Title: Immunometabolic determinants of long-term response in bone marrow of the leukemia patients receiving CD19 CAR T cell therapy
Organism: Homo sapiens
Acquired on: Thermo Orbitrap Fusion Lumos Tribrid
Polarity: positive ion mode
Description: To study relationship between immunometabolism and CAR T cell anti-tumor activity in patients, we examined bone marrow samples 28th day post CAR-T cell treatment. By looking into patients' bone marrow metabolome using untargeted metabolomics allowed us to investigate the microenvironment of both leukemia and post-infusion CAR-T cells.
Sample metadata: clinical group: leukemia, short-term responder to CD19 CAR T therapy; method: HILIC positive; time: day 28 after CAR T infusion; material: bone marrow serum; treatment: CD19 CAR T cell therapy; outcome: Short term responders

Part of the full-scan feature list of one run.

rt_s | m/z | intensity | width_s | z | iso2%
498 | 118.086 | 9.5e5 | 38 | - | -
498 | 295.129 | 6.2e5 | 3 | 1 | -
498 | 332.033 | 3.2e5 | 5 | - | -
498 | 266.173 | 2.5e5 | 7 | - | -
498 | 224.014 | 2.5e5 | 4 | - | -
498 | 317.111 | 2.4e5 | 3 | - | -
498 | 354.015 | 2.3e5 | 5 | - | -
498 | 250.178 | 2.2e5 | 26 | - | -
498 | 408.309 | 1.8e5 | 25 | - | -
498 | 125.107 | 8.1e5 | 2 | - | -
498 | 76.039 | 6.3e5 | 4 | - | -
498 | 304.176 | 3.9e5 | 4 | - | -
498 | 302.970 | 2.3e5 | 4 | - | -
498 | 201.030 | 2.0e5 | 4 | - | -
499 | 377.142 | 1.0e6 | 4 | 1 | -
499 | 212.975 | 7.0e5 | 4 | 1 | -
499 | 87.044 | 4.7e5 | 4 | - | -
499 | 358.996 | 4.6e5 | 4 | 1 | -
499 | 380.978 | 3.3e5 | 3 | - | -
499 | 402.960 | 3.2e5 | 3 | - | -
499 | 259.093 | 1.7e5 | 4 | - | -
499 | 147.114 | 1.7e5 | 3 | - | -
500 | 372.186 | 1.5e6 | 4 | 1 | -
500 | 140.002 | 7.3e5 | 8 | 1 | -
500 | 166.086 | 3.9e5 | 5 | - | -
500 | 168.099 | 3.8e5 | 4 | - | -
500 | 198.135 | 3.7e5 | 4 | - | -
500 | 399.124 | 2.5e5 | 3 | - | -
500 | 284.010 | 1.8e5 | 8 | - | -
500 | 228.196 | 1.8e5 | 29 | 1 | -
500 | 244.075 | 1.8e6 | 3 | 1 | -
500 | 261.102 | 1.7e6 | 3 | 1 | -
500 | 220.106 | 5.6e5 | 4 | - | -
500 | 202.006 | 2.3e5 | 6 | - | -
501 | 314.085 | 1.0e6 | 4 | 1 | -
501 | 274.092 | 8.7e5 | 3 | 1 | -
501 | 336.067 | 4.9e5 | 4 | 1 | -
502 | 261.145 | 1.2e6 | 4 | 1 | -
502 | 283.127 | 3.6e5 | 4 | - | -
502 | 305.109 | 2.4e5 | 4 | - | -
503 | 268.999 | 4.9e5 | 8 | - | -
503 | 74.097 | 8.8e5 | 4 | - | -
503 | 333.116 | 6.4e5 | 4 | 1 | -
503 | 328.160 | 6.0e5 | 4 | 1 | -
503 | 289.090 | 1.9e5 | 4 | - | -
503 | 220.133 | 1.8e5 | 61 | - | -
504 | 125.107 | 8.8e5 | 19 | - | -
504 | 140.002 | 8.5e5 | 5 | - | -
504 | 262.982 | 2.7e5 | 7 | - | -
504 | 74.096 | 1.1e6 | 16 | - | -
504 | 81.045 | 3.6e5 | 31 | - | -
504 | 128.953 | 3.3e5 | 6 | - | -
505 | 278.081 | 9.6e5 | 3 | 1 | -
505 | 191.103 | 7.8e5 | 3 | 1 | -
505 | 235.067 | 4.1e5 | 3 | - | -
505 | 213.085 | 3.7e5 | 3 | - | -
505 | 300.063 | 3.5e5 | 3 | - | -
505 | 322.045 | 2.9e5 | 3 | - | -
505 | 270.002 | 2.3e5 | 3 | - | -
506 | 80.131 | 9.9e5 | 12 | - | -
506 | 262.055 | 9.0e5 | 3 | - | -
506 | 284.037 | 2.9e5 | 2 | - | -
506 | 217.105 | 1.2e6 | 29 | - | -
506 | 240.073 | 1.2e6 | 3 | 1 | -
506 | 140.002 | 8.5e5 | 2 | - | -
506 | 180.978 | 2.7e5 | 8 | - | -
506 | 196.002 | 2.6e5 | 2 | - | -
507 | 219.085 | 6.5e5 | 2 | - | -
507 | 247.167 | 5.8e5 | 64 | - | -
507 | 173.092 | 4.1e5 | 3 | - | -
507 | 152.038 | 3.7e5 | 3 | - | -
507 | 166.053 | 1.1e6 | 6 | - | -
507 | 189.123 | 7.4e5 | 4 | - | -
507 | 188.035 | 5.7e5 | 3 | - | -
507 | 95.060 | 4.0e5 | 6 | - | -
507 | 362.095 | 3.1e5 | 2 | - | -
507 | 179.093 | 2.7e5 | 5 | - | -
507 | 152.082 | 2.3e5 | 2 | - | -
508 | 110.071 | 8.4e5 | 4 | - | -
508 | 180.077 | 4.9e5 | 4 | - | -
508 | 426.161 | 4.5e5 | 2 | - | -
508 | 573.314 | 3.3e5 | 5 | - | -
508 | 264.119 | 3.1e5 | 4 | - | -
508 | 380.017 | 2.1e5 | 2 | - | -
508 | 184.073 | 1.8e6 | 2 | - | -
508 | 125.000 | 7.0e5 | 2 | - | -
508 | 259.107 | 6.8e5 | 4 | - | -
508 | 336.087 | 6.5e5 | 2 | - | -
508 | 226.084 | 5.4e5 | 3 | - | -
508 | 86.096 | 3.4e5 | 63 | - | -
508 | 98.984 | 3.4e5 | 3 | - | -
509 | 102.055 | 1.0e6 | 4 | - | -
509 | 80.049 | 9.1e5 | 4 | - | -
509 | 293.146 | 6.7e5 | 3 | - | -
509 | 79.042 | 4.2e5 | 4 | - | -
509 | 85.028 | 3.8e5 | 3 | - | -
509 | 178.289 | 3.8e5 | 3 | - | -
509 | 170.055 | 2.4e5 | 5 | - | -
510 | 152.032 | 2.1e6 | 6 | - | -
510 | 477.161 | 2.3e5 | 4 | - | -
510 | 315.128 | 1.6e6 | 5 | 1 | -
510 | 198.135 | 4.5e5 | 4 | - | -
511 | 126.137 | 1.3e6 | 2 | - | -
511 | 185.032 | 5.5e5 | 5 | - | -
511 | 252.096 | 2.3e5 | 5 | - | -
511 | 207.014 | 1.8e5 | 6 | - | -
511 | 337.109 | 1.8e6 | 5 | 1 | -
511 | 527.142 | 8.6e5 | 4 | 1 | -
511 | 104.992 | 8.6e5 | 3 | - | -
511 | 331.093 | 6.8e5 | 6 | - | -
511 | 295.129 | 6.0e5 | 2 | 1 | -
511 | 302.160 | 4.1e5 | 3 | - | -
511 | 317.111 | 3.4e5 | 2 | - | -
511 | 173.092 | 2.9e5 | 4 | - | -
511 | 505.160 | 2.0e5 | 4 | - | -
512 | 212.101 | 1.8e6 | 3 | - | -
512 | 190.119 | 1.1e6 | 4 | - | -
512 | 175.083 | 3.4e5 | 2 | - | -
512 | 353.074 | 2.8e5 | 8 | - | -
512 | 371.047 | 2.2e5 | 6 | - | -
512 | 234.083 | 1.7e5 | 3 | - | -
513 | 511.174 | 2.1e5 | 3 | - | -
513 | 537.079 | 1.8e5 | 3 | - | -
514 | 126.136 | 1.4e6 | 5 | - | -
514 | 150.014 | 1.0e6 | 4 | - | -
514 | 83.060 | 9.5e5 | 12 | - | -
514 | 200.977 | 7.2e5 | 3 | - | -
514 | 318.065 | 4.6e5 | 4 | - | -
514 | 222.959 | 2.3e5 | 3 | - | -
514 | 277.038 | 2.0e5 | 3 | - | -
514 | 104.992 | 1.2e6 | 3 | - | -
515 | 199.044 | 1.7e5 | 2 | - | -
516 | 302.160 | 5.7e5 | 3 | - | -
516 | 150.076 | 3.7e5 | 4 | - | -
516 | 124.087 | 5.8e5 | 6 | - | -
516 | 257.999 | 2.6e5 | 3 | - | -
517 | 74.096 | 1.1e6 | 4 | - | -
517 | 345.076 | 9.2e5 | 4 | - | -
517 | 203.053 | 5.7e5 | 2 | - | -
517 | 122.081 | 3.8e5 | 8 | - | -
517 | 279.101 | 3.2e5 | 3 | - | -
517 | 323.094 | 2.5e5 | 3 | - | -
517 | 499.111 | 2.3e5 | 3 | - | -
517 | 317.077 | 1.7e5 | 3 | - | -
517 | 331.060 | 1.8e6 | 3 | 1 | -
517 | 303.061 | 4.5e5 | 3 | - | -
517 | 485.095 | 3.8e5 | 3 | - | -
517 | 309.078 | 3.1e5 | 3 | - | -
517 | 343.016 | 2.2e5 | 3 | - | -
517 | 325.043 | 2.0e5 | 3 | - | -
517 | 497.159 | 2.0e5 | 2 | - | -
517 | 171.017 | 1.9e5 | 2 | - | -
517 | 321.034 | 1.9e5 | 2 | - | -
518 | 87.055 | 1.9e6 | 4 | - | -
518 | 80.131 | 8.8e5 | 12 | - | -
518 | 116.034 | 8.8e5 | 4 | - | -
518 | 332.095 | 5.2e5 | 4 | 1 | -
518 | 385.129 | 3.4e5 | 3 | - | -
518 | 88.039 | 2.9e5 | 9 | - | -
518 | 74.024 | 2.5e5 | 4 | - | -
518 | 519.141 | 2.3e5 | 3 | - | -
518 | 354.077 | 2.1e5 | 4 | - | -
518 | 229.118 | 1.2e6 | 14 | 1 | -
518 | 213.976 | 7.1e5 | 3 | - | -
518 | 116.071 | 4.4e5 | 36 | - | -
518 | 310.114 | 2.6e5 | 4 | - | -
518 | 274.092 | 1.8e5 | 5 | - | -
519 | 170.012 | 5.7e5 | 3 | - | -
519 | 177.087 | 3.0e5 | 4 | - | -
519 | 115.086 | 2.9e5 | 2 | - | -
519 | 552.190 | 2.0e5 | 5 | 1 | -
520 | 260.027 | 1.3e6 | 3 | 1 | -
520 | 300.108 | 6.3e5 | 3 | - | -
520 | 413.141 | 4.4e5 | 2 | - | -
520 | 195.003 | 4.0e5 | 2 | - | -
520 | 435.123 | 3.9e5 | 2 | - | -
520 | 457.105 | 3.2e5 | 2 | - | -
520 | 88.076 | 2.5e5 | 38 | - | -
520 | 389.072 | 2.5e5 | 3 | - | -
520 | 352.121 | 2.3e5 | 5 | - | -
520 | 214.059 | 1.3e6 | 4 | 1 | -
520 | 351.199 | 1.2e6 | 3 | - | -
520 | 74.096 | 1.1e6 | 2 | - | -
520 | 115.087 | 1.1e6 | 2 | - | -
520 | 116.071 | 1.1e6 | 3 | - | -
520 | 70.065 | 6.4e5 | 4 | - | -
520 | 177.100 | 5.3e5 | 3 | - | -
520 | 199.082 | 5.0e5 | 4 | - | -
520 | 114.055 | 4.9e5 | 3 | - | -
520 | 181.058 | 3.0e5 | 4 | - | -
520 | 391.159 | 2.7e5 | 2 | - | -
520 | 86.060 | 2.7e5 | 4 | - | -
520 | 133.097 | 2.4e5 | 3 | - | -
520 | 141.066 | 2.2e5 | 4 | - | -
520 | 160.073 | 2.0e5 | 4 | - | -
520 | 158.093 | 1.8e5 | 3 | - | -
521 | 395.163 | 1.5e6 | 4 | 1 | -
521 | 153.064 | 1.2e6 | 4 | - | -
521 | 417.145 | 1.2e6 | 4 | 1 | -
521 | 229.130 | 9.1e5 | 4 | 1 | -
521 | 150.064 | 4.4e5 | 4 | - | -
521 | 389.146 | 4.1e5 | 3 | - | -
521 | 251.112 | 3.0e5 | 4 | - | -
521 | 164.092 | 2.4e5 | 4 | - | -
521 | 131.082 | 2.1e5 | 4 | - | -
521 | 614.222 | 1.8e5 | 2 | - | -
521 | 118.086 | 6.2e5 | 2 | - | -
521 | 97.076 | 3.3e5 | 22 | - | -
521 | 128.082 | 2.4e5 | 4 | - | -
521 | 236.041 | 1.7e5 | 4 | - | -
522 | 140.002 | 1.0e6 | 13 | - | -
522 | 374.102 | 5.0e5 | 6 | 1 | -
522 | 264.119 | 3.3e5 | 2 | - | -
523 | 388.118 | 1.7e5 | 4 | - | -
523 | 247.129 | 1.1e6 | 2 | - | -
523 | 269.111 | 2.4e5 | 3 | - | -
524 | 104.992 | 1.5e6 | 5 | 1 | -
524 | 191.040 | 7.0e5 | 9 | - | -
524 | 207.098 | 6.9e5 | 3 | 1 | -
524 | 124.087 | 5.9e5 | 8 | - | -
524 | 262.129 | 3.2e5 | 3 | - | -
525 | 126.136 | 1.4e6 | 19 | - | -
525 | 74.096 | 1.2e6 | 6 | 1 | -
525 | 311.124 | 5.1e5 | 2 | - | -
525 | 118.123 | 3.9e5 | 57 | - | -
525 | 333.106 | 2.1e5 | 2 | - | -
526 | 300.960 | 3.6e5 | 3 | - | -
526 | 274.023 | 3.2e5 | 3 | - | -
526 | 278.978 | 2.5e5 | 3 | - | -
526 | 322.942 | 2.2e5 | 3 | - | -
526 | 276.144 | 2.0e6 | 3 | 1 | -
526 | 384.115 | 2.5e5 | 3 | - | -
526 | 241.023 | 2.4e5 | 16 | - | -
526 | 212.005 | 2.3e5 | 4 | - | -
527 | 180.979 | 3.5e5 | 16 | - | -
527 | 262.982 | 3.0e5 | 14 | - | -
527 | 268.998 | 2.7e5 | 14 | - | -
527 | 280.954 | 2.2e5 | 15 | - | -
527 | 128.954 | 2.0e5 | 5 | - | -
527 | 182.081 | 2.0e5 | 5 | - | -
527 | 140.002 | 1.3e6 | 14 | - | -
527 | 80.131 | 8.8e5 | 5 | - | -
527 | 186.995 | 6.4e5 | 18 | - | -
527 | 266.173 | 1.8e5 | 16 | - | -
528 | 104.992 | 1.5e6 | 7 | - | -
528 | 279.686 | 5.3e5 | 6 | 2 | -
528 | 248.124 | 1.9e5 | 3 | - | -
528 | 125.107 | 8.7e5 | 14 | 1 | -
528 | 132.077 | 4.8e5 | 3 | - | -
528 | 216.985 | 4.6e5 | 4 | - | -
528 | 236.998 | 2.0e5 | 16 | - | -
529 | 189.087 | 1.7e6 | 3 | 1 | -
529 | 147.003 | 1.1e6 | 5 | 1 | -
529 | 198.124 | 7.6e5 | 3 | 1 | -
529 | 217.155 | 6.1e5 | 4 | 1 | -
529 | 271.017 | 5.3e5 | 4 | - | -
529 | 103.013 | 2.9e5 | 4 | - | -
529 | 190.993 | 2.8e5 | 5 | - | -
529 | 168.985 | 2.5e5 | 5 | - | -
529 | 292.999 | 2.5e5 | 4 | - | -
529 | 358.996 | 2.3e5 | 3 | - | -
529 | 156.113 | 1.9e5 | 59 | - | -
530 | 106.086 | 1.1e6 | 9 | - | -
530 | 118.086 | 9.7e5 | 13 | - | -
530 | 122.081 | 4.8e5 | 12 | - | -
530 | 402.960 | 4.7e5 | 4 | 1 | -
530 | 194.118 | 4.0e5 | 41 | - | -
530 | 380.978 | 2.1e5 | 4 | - | -
530 | 220.108 | 2.1e5 | 6 | - | -
530 | 286.140 | 1.9e5 | 5 | - | -
530 | 296.242 | 9.5e5 | 4 | 1 | -
530 | 288.192 | 3.0e5 | 4 | - | -
530 | 120.081 | 2.1e5 | 33 | - | -
530 | 250.178 | 1.8e5 | 14 | - | -
530 | 104.071 | 1.8e5 | 14 | - | -
530 | 197.981 | 1.7e5 | 3 | - | -
531 | 139.988 | 4.9e5 | 13 | - | -
531 | 227.114 | 3.4e5 | 11 | - | -
531 | 149.096 | 2.5e5 | 64 | - | -
532 | 283.042 | 1.9e5 | 2 | - | -
532 | 270.101 | 1.7e5 | 3 | - | -
533 | 126.102 | 4.9e5 | 2 | - | -
533 | 74.096 | 1.1e6 | 22 | - | -
533 | 97.076 | 8.0e5 | 2 | - | -
533 | 239.014 | 3.7e5 | 5 | - | -
533 | 233.113 | 1.8e5 | 3 | - | -
534 | 248.113 | 8.7e5 | 2 | - | -
534 | 96.068 | 8.6e5 | 8 | - | -
534 | 282.226 | 7.4e5 | 3 | - | -
534 | 180.087 | 4.7e5 | 3 | - | -
534 | 170.083 | 3.0e5 | 3 | - | -
534 | 251.070 | 2.5e5 | 2 | - | -
534 | 274.176 | 2.3e5 | 2 | - | -
534 | 252.993 | 1.1e6 | 5 | 1 | -
534 | 109.076 | 6.4e5 | 4 | - | -
534 | 274.975 | 5.7e5 | 5 | - | -
534 | 181.008 | 5.4e5 | 5 | - | -
534 | 222.080 | 3.3e5 | 2 | - | -
534 | 122.071 | 3.2e5 | 3 | - | -
534 | 214.056 | 3.2e5 | 4 | - | -
534 | 255.065 | 2.2e5 | 2 | - | -
535 | 139.988 | 4.9e5 | 7 | - | -
535 | 187.071 | 2.0e5 | 4 | - | -
536 | 125.071 | 2.0e6 | 6 | 1 | -
536 | 153.066 | 1.3e6 | 8 | - | -
536 | 95.060 | 9.2e5 | 5 | 1 | -
536 | 125.107 | 8.7e5 | 6 | - | -
536 | 97.076 | 8.5e5 | 8 | 1 | -
536 | 171.089 | 7.0e5 | 8 | 1 | -
536 | 274.187 | 5.0e5 | 4 | - | -
536 | 122.071 | 4.1e5 | 10 | - | -
536 | 141.066 | 1.7e5 | 12 | - | -
537 | 124.087 | 1.6e6 | 7 | - | -
537 | 361.059 | 1.0e6 | 2 | - | -
537 | 175.071 | 6.4e5 | 3 | - | -
537 | 333.061 | 6.3e5 | 3 | - | -
537 | 339.077 | 6.2e5 | 2 | - | -
537 | 383.041 | 5.6e5 | 2 | - | -
537 | 351.033 | 5.4e5 | 3 | - | -
537 | 214.006 | 5.2e5 | 3 | - | -
537 | 373.015 | 3.1e5 | 3 | - | -
537 | 227.034 | 2.4e5 | 5 | - | -
537 | 80.049 | 2.4e5 | 4 | - | -
537 | 355.042 | 2.3e5 | 2 | - | -
537 | 169.059 | 1.7e5 | 3 | - | -
537 | 359.050 | 3.4e5 | 3 | - | -
537 | 156.080 | 2.5e5 | 6 | - | -
537 | 381.031 | 2.4e5 | 3 | - | -
537 | 149.058 | 1.8e5 | 3 | - | -
537 | 85.028 | 1.7e5 | 3 | - | -
538 | 108.056 | 3.9e5 | 3 | - | -
538 | 308.091 | 3.3e5 | 3 | - | -
538 | 241.049 | 2.4e5 | 2 | - | -
538 | 172.108 | 1.8e5 | 4 | - | -
538 | 106.086 | 8.8e5 | 8 | - | -
538 | 95.060 | 8.0e5 | 5 | - | -
538 | 144.065 | 4.1e5 | 2 | - | -
538 | 132.077 | 3.9e5 | 6 | - | -
538 | 193.082 | 2.5e5 | 3 | - | -
539 | 125.071 | 1.3e6 | 5 | - | -
539 | 286.033 | 5.9e5 | 14 | 1 | 46
539 | 116.071 | 5.7e5 | 5 | - | -
539 | 157.074 | 3.1e5 | 7 | - | -
539 | 256.093 | 3.0e5 | 2 | - | -
539 | 457.169 | 1.9e5 | 2 | - | -
539 | 83.060 | 1.3e6 | 17 | 1 | -
539 | 104.992 | 8.5e5 | 6 | - | -
539 | 157.975 | 7.0e5 | 23 | - | -
539 | 200.041 | 6.0e5 | 5 | - | -
539 | 158.129 | 5.8e5 | 5 | 1 | -
539 | 225.132 | 3.5e5 | 5 | - | -
539 | 93.045 | 3.3e5 | 7 | - | -
539 | 204.147 | 3.1e5 | 5 | - | -
539 | 129.102 | 2.6e5 | 14 | - | -
539 | 175.119 | 2.2e5 | 14 | - | -
540 | 178.059 | 1.3e6 | 5 | 1 | -
540 | 142.948 | 1.0e6 | 3 | - | -
540 | 81.045 | 5.0e5 | 17 | - | -
540 | 262.907 | 4.7e5 | 3 | - | -
540 | 192.074 | 3.4e5 | 4 | - | -
540 | 294.000 | 3.3e5 | 5 | - | -
540 | 331.955 | 3.2e5 | 3 | - | -
540 | 164.930 | 2.5e5 | 3 | - | -
540 | 302.946 | 2.1e5 | 3 | - | -
540 | 324.928 | 2.1e5 | 3 | - | -
540 | 311.969 | 2.0e5 | 4 | - | -
540 | 258.109 | 2.0e5 | 5 | - | -
541 | 309.974 | 4.7e5 | 4 | - | -
541 | 108.056 | 8.3e5 | 5 | - | -
541 | 241.080 | 6.3e5 | 2 | - | -
541 | 139.988 | 5.0e5 | 9 | - | -
541 | 116.071 | 4.5e5 | 8 | - | -
541 | 252.108 | 3.6e5 | 3 | - | -
541 | 198.049 | 2.8e5 | 2 | - | -
541 | 216.146 | 2.7e5 | 2 | - | -
541 | 175.053 | 2.3e5 | 31 | - | -
542 | 83.060 | 1.0e6 | 9 | - | -
542 | 465.968 | 4.5e5 | 5 | 1 | -
542 | 252.020 | 3.6e5 | 9 | - | -
542 | 260.197 | 3.5e5 | 2 | - | -
542 | 389.973 | 3.4e5 | 5 | - | -
542 | 228.020 | 2.7e5 | 14 | - | -
542 | 210.993 | 2.4e5 | 13 | - | -
542 | 276.011 | 1.8e5 | 10 | - | -
542 | 315.080 | 1.0e6 | 2 | - | -
542 | 454.986 | 1.8e5 | 3 | - | -
543 | 293.098 | 2.0e6 | 2 | 1 | -
543 | 376.993 | 1.3e6 | 3 | 1 | 57
543 | 380.989 | 5.6e5 | 3 | - | -
543 | 452.988 | 3.3e5 | 3 | - | -
544 | 188.176 | 8.6e5 | 3 | 1 | -
544 | 134.045 | 6.3e5 | 4 | - | -
544 | 700.013 | 2.4e5 | 2 | - | -
544 | 294.134 | 2.2e5 | 70 | - | -
544 | 178.290 | 2.0e5 | 3 | - | -
544 | 443.986 | 1.5e6 | 13 | 1 | -
544 | 479.047 | 4.1e5 | 4 | - | -
544 | 228.196 | 2.9e5 | 31 | 1 | -
544 | 245.113 | 2.8e5 | 2 | - | -
544 | 501.079 | 2.2e5 | 13 | - | -
